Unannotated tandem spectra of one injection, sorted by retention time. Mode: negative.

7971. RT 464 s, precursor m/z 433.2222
59.011	2
61.988	100
96.961	5
112.022	2
124.044	2
127.042	3
135.033	2
141.083	2
146.069	2
155.083	2
161.056	2
170.040	2
173.088	2
175.024	2
195.152	3
224.170	3
352.183	3
353.207	3
370.228	70
373.211	3
403.189	3
415.153	3

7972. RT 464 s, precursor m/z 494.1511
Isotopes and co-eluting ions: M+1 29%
61.986	67
95.025	29
111.016	29
113.045	29
122.973	29
124.005	100
154.049	29
158.998	29
163.031	29
167.039	29
173.005	29
184.073	29
195.077	29
212.104	29
213.781	29
215.063	33
218.074	29
229.007	29
236.047	33
370.239	67
433.105	33
434.120	33

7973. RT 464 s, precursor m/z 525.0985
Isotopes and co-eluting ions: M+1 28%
59.015	50
61.988	100
73.027	50
87.010	100
96.963	43
99.056	43
101.026	50
113.022	100
124.007	50
125.035	43
128.042	43
131.030	43
154.049	43
157.014	50
160.061	43
173.016	50
175.022	100
351.068	50
443.200	50
465.012	50
465.299	100
507.255	50

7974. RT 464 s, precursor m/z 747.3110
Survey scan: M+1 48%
114.061	43
141.013	43
142.044	43
161.047	43
162.046	43
184.037	43
220.065	43
224.104	43
262.022	43
306.988	43
326.073	43
337.169	43
363.097	43
368.073	43
395.042	43
411.086	43
435.914	43
488.660	43
500.684	43
567.147	100
627.075	50
688.212	100

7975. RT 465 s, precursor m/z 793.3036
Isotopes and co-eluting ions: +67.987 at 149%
201.086	43
233.081	43
451.081	43
476.209	43
480.087	43
483.699	50
537.147	43
542.695	43
569.190	43
586.254	43
609.353	43
612.013	43
613.130	43
639.108	43
641.689	43
647.183	50
673.285	43
674.022	43
741.714	50
747.117	50
747.263	100
753.214	50

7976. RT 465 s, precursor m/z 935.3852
137.985	21
142.053	21
177.073	21
206.008	21
260.090	21
269.032	21
291.025	21
313.964	21
345.124	21
355.055	21
392.120	21
507.021	21
508.056	21
513.048	21
793.253	25
799.010	21
805.315	21
814.276	21
815.099	21
875.293	100
875.938	25
876.050	50

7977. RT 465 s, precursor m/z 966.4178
176.031	43
246.039	43
301.156	43
337.107	43
370.252	43
393.064	43
509.080	43
565.361	43
597.125	43
605.211	43
613.544	43
615.446	43
694.034	43
700.275	43
706.219	43
786.274	50
846.338	50
875.302	50
906.254	50
926.794	50
935.392	50
966.410	100

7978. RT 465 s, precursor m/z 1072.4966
156.063	86
324.081	86
479.170	86
674.241	86
707.258	86
773.152	86
799.038	86
804.342	86
837.319	86
845.071	86
846.215	86
855.023	86
889.160	86
892.162	86
901.708	86
908.307	86
908.976	86
920.669	86
922.376	86
955.080	86
966.335	86
1012.186	100

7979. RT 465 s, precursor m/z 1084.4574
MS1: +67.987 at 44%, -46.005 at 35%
87.006	50
351.049	43
380.065	43
503.058	43
558.137	43
632.174	43
633.210	43
741.186	43
743.292	43
778.021	43
839.113	43
876.271	43
878.240	43
891.243	43
900.311	43
908.371	43
932.433	43
944.409	43
951.839	43
952.177	43
1023.839	50
1072.476	100

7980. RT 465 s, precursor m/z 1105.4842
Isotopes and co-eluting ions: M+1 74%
45.056	43
221.064	43
350.089	43
454.328	43
483.054	43
558.157	43
747.221	43
755.734	43
773.215	43
821.293	43
832.126	43
854.111	43
891.260	43
896.327	43
907.439	43
915.334	43
927.273	43
940.957	43
984.232	43
995.130	43
1065.364	100
1084.387	50

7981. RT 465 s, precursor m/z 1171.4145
85.028	86
707.191	86
772.234	86
854.243	86
944.327	86
950.283	86
972.080	86
996.092	86
1002.396	86
1021.241	86
1031.836	86
1049.366	86
1080.716	86
1091.359	86
1105.452	100
1106.373	86
1108.599	86
1110.930	86
1111.207	86
1111.310	86
1141.252	100
1153.352	100

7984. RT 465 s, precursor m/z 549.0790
61.987	6
78.955	3
96.967	3
111.025	3
147.030	3
154.061	3
154.997	3
158.918	6
165.053	3
168.047	3
169.101	3
290.965	13
305.029	9
326.048	6
382.128	3
384.974	6
386.080	3
402.992	100
411.175	3
486.293	3
487.099	3
532.130	3

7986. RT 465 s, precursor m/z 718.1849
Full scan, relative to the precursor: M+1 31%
78.919	43
138.018	43
154.049	43
198.037	43
233.075	43
265.144	100
266.149	100
268.021	43
286.162	43
299.082	43
300.045	43
329.049	43
352.106	43
354.111	43
356.208	43
379.093	100
489.049	50
598.011	50
678.188	50
700.123	50
700.246	50
715.437	50

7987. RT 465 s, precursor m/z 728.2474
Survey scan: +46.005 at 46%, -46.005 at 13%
61.990	100
78.915	29
83.014	29
97.028	29
115.000	29
124.008	29
129.945	29
175.028	29
265.141	29
315.043	29
341.103	33
357.140	29
359.752	33
443.129	33
503.137	33
545.163	33
587.191	67
605.191	33
665.204	67
706.141	33
718.176	67
719.246	33

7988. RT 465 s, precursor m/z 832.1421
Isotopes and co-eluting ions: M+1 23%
384.987	5
402.997	7
482.964	41
531.028	3
629.016	32
686.039	100

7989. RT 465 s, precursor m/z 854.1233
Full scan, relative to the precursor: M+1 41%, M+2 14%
230.019	6
290.031	6
402.981	6
424.972	6
482.964	17
504.941	6
556.058	5
614.112	6
629.016	11
650.968	6
674.158	6
685.071	5
686.024	39
690.013	11
708.021	100
716.151	5
734.156	6
794.164	6
814.237	6
832.066	11
832.293	6
836.327	6

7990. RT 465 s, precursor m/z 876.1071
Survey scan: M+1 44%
204.979	43
276.851	43
347.111	43
354.018	43
363.079	43
369.158	43
423.213	43
448.101	43
451.141	43
458.989	43
490.243	43
526.930	43
529.168	43
547.972	43
617.970	50
696.054	50
708.043	100
711.979	100
713.161	43
714.110	43
854.046	100
854.416	50

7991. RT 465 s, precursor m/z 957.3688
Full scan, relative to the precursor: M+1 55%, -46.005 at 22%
300.040	43
315.123	43
332.010	43
401.081	43
446.939	43
455.143	43
475.955	43
774.193	43
775.210	43
777.355	43
837.250	50
837.775	50
848.327	43
851.329	43
863.836	43
866.064	43
866.258	43
876.067	100
876.242	50
876.363	50
897.178	50
897.999	50

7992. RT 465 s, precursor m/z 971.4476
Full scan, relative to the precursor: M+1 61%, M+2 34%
196.086	43
316.116	43
349.075	43
485.153	43
533.914	43
581.148	43
617.184	43
665.219	43
669.855	43
722.540	43
725.224	43
748.289	43
763.298	43
772.063	43
788.270	43
792.980	43
794.219	50
807.358	43
808.037	43
911.156	50
911.275	100
957.327	50

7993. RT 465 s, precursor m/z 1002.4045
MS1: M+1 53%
73.031	43
96.967	43
210.951	43
242.068	43
244.013	43
314.029	43
350.074	43
550.277	43
571.020	43
572.195	43
614.070	43
628.382	43
642.235	43
668.739	43
681.262	43
725.035	43
738.229	43
817.247	50
817.733	43
942.282	50
958.384	50
971.388	100

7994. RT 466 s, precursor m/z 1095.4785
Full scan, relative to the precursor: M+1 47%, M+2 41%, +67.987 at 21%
131.033	43
223.039	43
272.051	43
376.114	43
390.061	43
413.117	43
513.204	43
556.101	50
609.139	43
609.430	43
674.815	43
781.094	43
858.121	43
859.105	43
916.096	43
920.239	43
921.271	43
952.203	43
957.253	43
962.700	43
1002.370	100
1015.309	50

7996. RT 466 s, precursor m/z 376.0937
61.992	100
71.988	29
78.920	29
79.961	29
137.071	29
163.035	29
169.010	29
173.047	29
217.002	29
218.010	29
224.033	29
273.039	29
279.051	29
286.204	29
313.217	33
314.227	29

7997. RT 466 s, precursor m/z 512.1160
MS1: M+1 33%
59.012	67
61.988	67
72.992	29
74.031	29
115.010	33
127.041	29
156.064	29
157.016	33
160.029	29
165.022	29
175.025	33
185.008	29
193.020	33
212.105	29
216.047	29
217.025	29
273.001	33
291.039	67
333.052	100
393.064	67
451.337	67
452.332	100

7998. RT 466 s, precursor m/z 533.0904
61.990	20
63.993	17
78.918	17
80.918	100
87.007	17
101.027	17
118.050	17
173.095	17
185.094	17
209.065	17
215.063	17
226.938	17
264.976	17
308.971	20
331.014	20
333.034	20
383.106	40
470.308	60
493.084	80
493.568	20
515.173	20
533.083	20

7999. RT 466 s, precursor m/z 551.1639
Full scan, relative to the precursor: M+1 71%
72.991	86
78.915	86
80.916	86
111.023	86
116.925	86
119.031	86
141.023	86
181.048	86
200.043	86
201.024	86
217.166	86
223.022	86
245.061	86
272.957	86
290.121	86
297.163	86
375.059	100
393.075	100
470.287	100
489.194	100
507.239	100
533.144	100

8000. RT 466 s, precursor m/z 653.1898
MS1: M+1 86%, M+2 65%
85.030	43
112.047	43
154.054	43
167.013	43
186.074	43
200.996	43
201.980	43
225.048	43
229.084	43
272.085	50
283.112	43
304.963	43
306.073	100
316.051	43
318.003	43
348.083	100
477.071	50
477.977	50
505.209	50
557.085	50
593.000	50
609.197	50

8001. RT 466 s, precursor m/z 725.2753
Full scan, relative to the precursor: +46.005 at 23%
89.022	20
101.021	17
113.024	40
131.051	17
141.013	17
143.036	17
161.045	60
167.875	17
179.057	20
242.052	17
256.992	17
273.134	17
321.088	17
341.105	80
383.125	20
425.131	40
443.144	80
503.161	40
545.162	60
587.187	100
605.194	40
665.211	40

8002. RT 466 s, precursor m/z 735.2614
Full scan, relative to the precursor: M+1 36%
72.993	43
87.016	43
89.024	50
97.029	43
175.018	50
179.053	50
278.098	43
413.131	50
425.122	50
443.126	50
485.184	43
488.989	43
545.156	100
587.153	50
589.143	100
626.695	43
631.185	43
653.016	43
657.189	100
672.239	43
673.307	43
675.139	50

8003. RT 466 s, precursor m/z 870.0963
161.036	29
332.140	33
502.919	29
503.165	29
509.276	29
512.227	29
531.018	29
601.152	33
720.233	29
723.998	33
726.310	29
735.237	100
736.152	29
737.018	29
747.427	29
748.880	29
749.835	29
750.146	33
755.328	29
760.315	29
810.175	33
852.259	33

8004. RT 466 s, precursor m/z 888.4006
45.992	43
61.988	100
78.960	43
154.048	50
293.181	43
411.140	43
480.111	43
488.060	43
500.580	43
503.155	50
529.148	43
587.177	43
588.199	43
605.197	43
615.198	43
650.258	43
768.084	50
812.621	50
828.170	50
848.231	50
870.037	50
870.191	50

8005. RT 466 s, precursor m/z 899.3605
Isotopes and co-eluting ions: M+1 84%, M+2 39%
58.975	86
61.992	86
126.996	86
141.014	86
172.990	86
229.077	86
259.055	86
474.150	86
488.116	86
538.156	86
560.786	86
624.041	86
633.114	86
651.086	86
673.329	86
677.126	86
677.485	86
678.733	86
688.761	86
697.036	86
888.242	100
888.363	100

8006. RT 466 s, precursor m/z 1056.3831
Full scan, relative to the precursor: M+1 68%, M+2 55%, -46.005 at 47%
162.051	21
221.091	21
238.000	21
243.013	21
316.099	21
319.056	21
335.092	21
461.159	21
546.104	21
570.176	21
705.267	21
707.175	21
743.123	21
746.671	21
813.117	21
818.725	21
845.455	21
852.149	21
899.333	100
899.455	25
996.114	25
1056.383	100

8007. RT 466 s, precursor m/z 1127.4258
43.954	43
207.947	43
399.197	43
454.052	43
671.095	43
760.241	43
812.845	43
812.977	43
815.287	43
933.213	43
940.676	43
951.617	43
963.872	43
991.347	43
1005.236	43
1007.170	43
1015.693	43
1023.191	43
1033.465	43
1035.432	43
1056.292	100
1109.305	50

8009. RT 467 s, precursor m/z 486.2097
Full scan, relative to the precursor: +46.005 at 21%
78.958	50
97.035	21
122.987	25
130.058	21
141.001	25
142.051	21
157.003	21
168.041	100
173.105	21
196.003	21
207.016	21
218.070	21
220.989	21
225.018	25
225.999	21
227.036	21
229.984	25
238.050	21
243.135	21
252.064	21
427.121	50
468.262	25

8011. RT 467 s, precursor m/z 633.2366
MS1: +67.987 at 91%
119.036	29
175.027	33
182.014	100
281.024	29
285.019	29
287.995	29
297.170	29
329.956	29
331.032	29
333.045	67
334.151	29
336.075	29
369.004	29
378.179	29
379.065	29
405.056	29
450.141	29
456.057	29
468.950	29
497.199	67
518.150	33
615.184	33

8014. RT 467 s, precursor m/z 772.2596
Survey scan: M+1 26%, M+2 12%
61.990	11
118.938	11
124.005	13
126.059	11
136.011	13
141.018	11
154.052	11
154.988	11
166.014	100
177.041	11
188.046	11
220.075	11
240.999	11
250.031	11
262.024	11
282.038	11
709.483	27
712.162	13
728.212	40
745.542	13
769.674	13
769.807	13

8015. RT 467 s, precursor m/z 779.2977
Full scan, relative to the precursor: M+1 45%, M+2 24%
87.011	15
112.991	13
145.048	13
166.018	13
183.029	13
231.047	13
233.085	13
282.026	13
297.138	13
308.090	13
311.183	13
327.152	15
545.234	15
599.073	31
667.761	15
709.505	31
719.181	15
735.355	15
749.269	15
770.318	15
772.199	100
772.332	15

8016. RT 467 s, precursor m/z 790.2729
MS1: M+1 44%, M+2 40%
79.962	43
100.042	43
115.003	100
124.011	50
126.010	43
129.014	43
142.049	43
150.058	43
281.120	43
325.167	43
326.108	43
327.193	43
338.108	43
370.141	43
395.081	43
399.661	43
477.065	43
496.078	43
670.178	50
708.013	50
763.550	50
779.271	100

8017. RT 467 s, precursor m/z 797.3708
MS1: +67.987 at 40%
69.000	86
124.007	86
149.989	86
161.044	86
241.080	86
244.105	86
279.060	86
291.089	86
301.044	86
311.151	86
313.207	86
323.242	86
383.114	100
443.152	86
455.964	86
535.207	100
575.261	86
580.264	86
584.476	86
592.162	86
779.256	100
790.192	100

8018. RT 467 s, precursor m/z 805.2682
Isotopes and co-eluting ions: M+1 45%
119.028	43
170.045	43
201.036	43
260.126	43
277.068	43
291.072	43
333.058	43
337.009	43
340.308	43
352.145	43
353.212	50
354.653	43
451.095	43
478.124	43
483.693	43
491.114	43
541.029	43
643.160	100
745.201	50
761.171	50
787.247	50
797.306	50

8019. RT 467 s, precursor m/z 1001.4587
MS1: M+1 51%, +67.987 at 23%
96.957	43
131.033	43
206.010	43
353.122	43
601.201	43
605.066	43
617.208	43
643.174	50
669.185	43
670.193	43
678.103	43
781.293	43
805.230	100
818.343	43
823.263	43
825.220	43
837.343	43
848.813	43
849.644	43
863.286	43
869.051	43
881.002	43

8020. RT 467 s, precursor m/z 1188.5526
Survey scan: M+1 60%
61.035	86
95.108	86
112.989	86
175.055	86
438.176	86
636.219	86
661.428	86
744.756	86
755.718	86
764.750	86
803.317	86
821.333	86
842.315	86
881.311	86
955.136	86
967.375	100
974.552	86
987.223	86
1001.452	100
1008.794	86
1024.432	100
1025.134	86

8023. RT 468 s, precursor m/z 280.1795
61.990	100
72.009	86
74.024	86
78.961	86
79.952	86
80.966	86
94.028	100
95.965	86
98.069	86
116.078	86
117.068	100
118.052	100
122.026	86
127.049	86
135.087	86
162.967	86
176.042	86
180.000	86
191.020	86
191.979	86
193.096	86

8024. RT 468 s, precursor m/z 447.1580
61.989	75
112.983	21
118.049	21
119.971	21
126.024	21
128.036	50
149.106	21
154.017	21
154.995	21
165.036	21
173.090	25
181.063	21
198.088	50
201.026	50
202.082	21
203.006	21
205.140	21
294.072	25
300.074	25
326.042	50
364.872	25
384.243	100

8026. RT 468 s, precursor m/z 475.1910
60.000	29
61.984	29
73.032	29
87.007	29
114.982	29
120.016	29
128.039	100
134.991	29
137.043	29
158.898	29
159.209	29
165.993	29
185.060	29
199.068	29
201.136	29
212.063	29
217.073	29
257.071	33
271.189	29
275.086	29
412.289	67
457.151	33

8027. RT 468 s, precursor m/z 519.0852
59.018	50
61.985	50
80.914	43
96.970	43
102.057	43
115.003	43
116.925	43
154.997	43
157.021	43
166.993	43
169.085	43
177.017	43
178.995	43
200.043	43
209.030	43
271.015	100
313.011	50
360.021	50
373.054	50
445.060	50
456.316	50
483.319	100

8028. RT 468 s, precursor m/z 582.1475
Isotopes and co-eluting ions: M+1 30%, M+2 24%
61.992	25
104.042	21
141.011	21
143.046	21
144.009	21
203.046	21
204.054	21
225.044	21
243.063	21
250.034	21
254.074	25
272.101	50
275.037	50
277.045	75
304.070	25
306.078	100
309.006	25
311.161	25
338.052	25
417.944	25
506.227	25
522.105	25

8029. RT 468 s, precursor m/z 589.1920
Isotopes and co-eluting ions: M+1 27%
61.989	43
96.960	43
98.062	43
101.024	43
103.026	43
113.021	50
120.014	43
131.036	100
135.970	43
173.012	50
175.026	100
179.049	50
218.001	50
311.164	50
382.144	50
413.137	50
468.938	50
469.057	50
526.356	50
529.135	50
553.376	50
582.385	50

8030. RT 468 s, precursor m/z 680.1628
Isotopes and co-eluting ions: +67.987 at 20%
72.992	86
257.141	86
259.051	86
262.903	86
311.164	86
314.043	86
315.058	86
326.189	86
344.148	86
344.983	86
494.168	86
497.106	86
504.193	86
506.537	86
508.218	86
516.032	100
546.216	86
554.005	86
554.183	86
563.198	86
567.723	86
589.300	100

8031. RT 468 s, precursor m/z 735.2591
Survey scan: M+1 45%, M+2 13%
59.016	43
119.036	43
141.016	43
157.005	43
161.044	43
175.022	43
207.050	43
233.061	100
271.036	43
283.129	43
294.002	43
298.159	43
319.956	43
325.053	43
328.203	43
543.130	50
589.174	50
593.090	50
596.833	43
600.894	43
675.073	100
695.223	50

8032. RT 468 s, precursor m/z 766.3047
101.028	29
161.054	29
162.048	29
255.112	29
281.092	29
304.097	29
313.140	29
314.018	29
314.130	29
323.093	29
325.180	29
329.061	29
355.071	29
383.114	29
422.117	29
436.184	29
545.130	33
604.220	33
605.194	100
706.245	33
722.188	33
735.207	100

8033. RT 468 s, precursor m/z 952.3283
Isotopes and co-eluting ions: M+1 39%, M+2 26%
157.010	86
159.074	86
179.053	86
200.055	86
526.159	86
641.323	86
672.046	86
708.249	86
712.744	86
712.886	86
713.562	86
740.242	86
748.269	86
752.319	86
766.193	86
766.318	100
766.598	86
768.603	86
770.478	86
773.914	86
794.207	86
860.794	100

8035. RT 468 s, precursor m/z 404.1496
61.989	100
78.960	17
82.907	17
87.013	17
100.041	17
110.061	17
113.070	17
128.044	20
130.087	17
146.046	20
223.163	20
223.816	20
224.079	20
225.921	40
226.738	20
227.880	40
239.064	40
247.929	20
257.062	20
275.093	20
341.209	40
386.119	40

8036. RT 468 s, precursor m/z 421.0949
61.989	67
78.958	33
80.963	29
96.965	67
115.007	29
119.017	29
122.027	29
127.033	29
138.977	29
145.088	29
156.057	29
168.030	29
174.992	100
178.026	29
198.041	29
213.073	29
216.996	29
222.022	33
239.029	29
241.012	67
256.963	33
358.208	100

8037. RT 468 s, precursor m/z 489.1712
59.015	33
61.986	67
113.018	29
145.014	29
155.025	29
161.040	29
172.957	29
184.020	29
187.096	29
214.770	29
216.119	29
227.125	29
242.997	33
273.004	29
274.928	29
278.936	29
280.958	29
313.016	29
313.162	33
323.050	29
415.033	33
426.294	100

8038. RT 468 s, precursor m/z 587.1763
61.991	17
87.006	15
98.924	15
111.008	52
120.007	15
127.042	15
129.019	52
131.044	15
173.003	100
176.027	15
179.048	15
191.051	17
202.016	15
210.994	15
212.923	15
217.046	17
244.131	15
252.046	15
444.915	15
462.463	15
466.228	15
466.959	15

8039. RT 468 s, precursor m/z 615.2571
61.986	67
72.991	33
141.013	33
142.059	33
173.012	33
175.027	67
374.980	33
459.163	29
459.702	29
466.152	29
469.039	29
470.284	29
473.315	29
476.970	29
477.160	29
547.662	33
547.899	33
552.316	33
555.660	100
555.915	33
570.643	33
575.154	33

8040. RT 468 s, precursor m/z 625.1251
72.006	29
78.958	33
129.014	33
173.007	100
197.049	33
257.060	33
274.103	67
275.084	33
276.101	29
286.083	33
341.012	33
359.028	100
403.017	100
453.083	29
461.171	29
465.951	29
467.187	29
481.131	29
493.041	33
527.094	33
565.047	33
615.220	33

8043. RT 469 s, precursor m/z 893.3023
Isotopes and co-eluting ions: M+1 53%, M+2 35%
200.053	43
259.017	50
348.107	43
475.890	43
543.094	43
548.969	43
551.177	43
602.194	43
613.144	43
623.263	43
625.085	43
663.208	43
684.321	43
685.332	50
694.379	43
696.154	43
710.183	43
731.208	50
772.758	50
773.254	100
773.563	50
773.731	50

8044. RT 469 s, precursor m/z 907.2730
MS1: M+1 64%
112.983	86
130.005	86
132.990	86
157.003	86
182.002	86
205.071	86
272.099	86
311.176	86
324.023	86
326.217	86
457.142	86
480.118	86
517.063	86
576.030	86
678.052	86
687.184	86
710.393	86
713.689	86
885.739	100
889.201	100
893.250	100
898.343	100

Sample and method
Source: Haliotis discus hannai
MS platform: ABI Sciex 5600 TripleTOF
Preparation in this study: Hepatopancreas of three pooled abalones ground in liquid nitrogen, extracted with methanol:acetonitrile:water 2:2:1, dried and reconstituted; HILIC UHPLC (BEH Amide) on TripleTOF 6600, positive and negative mode.
Sample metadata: acclimation: 30 °C for 62 days; method: negative ion mode, HILIC; material: hepatopancreas; treatment: 31 °C acute heat for 3 hours; chromatography: HILIC; Acquity UPLC BEH Amide (100 x 2.1mm, 1.7µm)
Project: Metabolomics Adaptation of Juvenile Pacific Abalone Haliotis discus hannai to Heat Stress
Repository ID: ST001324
